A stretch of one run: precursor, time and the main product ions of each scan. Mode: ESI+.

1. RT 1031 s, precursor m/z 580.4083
strong (>30%): 522.3227 562.3342
medium (5-30%): 238.1073 249.0616 255.2684 280.2462 326.1382 340.0743 392.2520 395.2336 439.2566 448.1566 451.2598 464.3516 477.1228 482.4271 486.3423 490.7722 519.6682 520.4551 521.4716 523.9377 525.3171 534.5986 535.4568 536.9074 546.5156 550.2879 563.0630
weak (<5%): 286.0027 324.2511 369.3372 447.5143 545.5201 548.4446 568.9609

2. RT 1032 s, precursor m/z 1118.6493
strong (>30%): 518.3134 938.5691 952.6934 1082.7979
medium (5-30%): 459.5273 535.3066 596.4572 623.3026 624.8733 626.6327 760.4100 777.9230 939.6511 995.1464 1013.7357 1058.4927 1068.9725 1100.6676 1111.5111 1116.3385

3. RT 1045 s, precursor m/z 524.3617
strong (>30%): 184.0731 185.0767
medium (5-30%): 186.0775
weak (<5%): 524.3616

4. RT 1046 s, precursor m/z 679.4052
strong (>30%): 104.1071 184.0732 496.3396
medium (5-30%): 478.3292

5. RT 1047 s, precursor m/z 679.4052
strong (>30%): 287.1190 478.4286 496.3326
medium (5-30%): 623.3086 660.9586
weak (<5%): 184.1371

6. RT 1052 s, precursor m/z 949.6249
strong (>30%): 606.5212 877.5206 889.5649 891.7162 931.5022
medium (5-30%): 379.2257 454.3550 496.2693 510.4711 645.3226 737.5111 784.5287 787.5604 797.3931 808.8425 815.1907 820.2854 863.4882 869.5162 892.6049 913.7896

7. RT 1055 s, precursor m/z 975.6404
strong (>30%): 480.4097 496.3787 528.2832 623.1885 721.6000 795.0497 843.4781 851.2213 917.8013 957.7583 958.4512
medium (5-30%): 478.4417 479.2734 502.3598 511.2064 522.5150 541.1667 583.3202 591.0465 599.6794 649.2249 679.5641 720.4515 792.8007 825.6569 870.3763 914.5389 928.0475 934.8875 943.6516 964.0400
weak (<5%): 443.0227 871.4463

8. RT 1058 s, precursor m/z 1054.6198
strong (>30%): 560.3315 794.2484 848.0120 994.5897 1054.6133
medium (5-30%): 283.3199 357.1456 498.1657 522.4341 533.4269 534.5959 545.3623 558.3349 640.3578 661.9653 662.5909 679.7848 693.2648 726.7860 768.5704 782.7272 784.4899 871.6385 876.2449 885.7584 894.8070 965.8118 996.8289 999.4342 1017.2997 1019.6334 1027.8967 1036.8495 1038.0490 1042.3518
weak (<5%): 508.4271

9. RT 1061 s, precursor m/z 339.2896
strong (>30%): 247.2949 265.2382
medium (5-30%): 109.0561 121.0913 123.1092 135.1415 139.0326 149.1544 151.1141 177.1566 191.2422 321.3380
weak (<5%): 107.1410 137.1515 195.1692

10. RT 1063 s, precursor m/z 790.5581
strong (>30%): 605.6575 773.6057
medium (5-30%): 591.4622 692.7274

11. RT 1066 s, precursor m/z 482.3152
strong (>30%): 341.3804 464.3152
medium (5-30%): 329.2665 339.4180 340.3895 465.4368

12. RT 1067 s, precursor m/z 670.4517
strong (>30%): 104.1070 184.0729 496.3391
medium (5-30%): 478.3286

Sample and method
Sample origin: Homo sapiens
MS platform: LTQ Orbitrap Velos
Preparation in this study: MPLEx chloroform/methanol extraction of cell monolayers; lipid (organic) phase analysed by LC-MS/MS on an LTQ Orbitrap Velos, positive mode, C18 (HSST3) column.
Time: 36 h
Method: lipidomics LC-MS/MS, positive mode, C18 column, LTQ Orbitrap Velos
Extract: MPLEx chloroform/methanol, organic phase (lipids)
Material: cultured lung cells, lipid extract
Strain: Calu-3
Treatment: mock infection
Dataset: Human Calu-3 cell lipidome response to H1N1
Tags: omics, lipidomics, H7N9
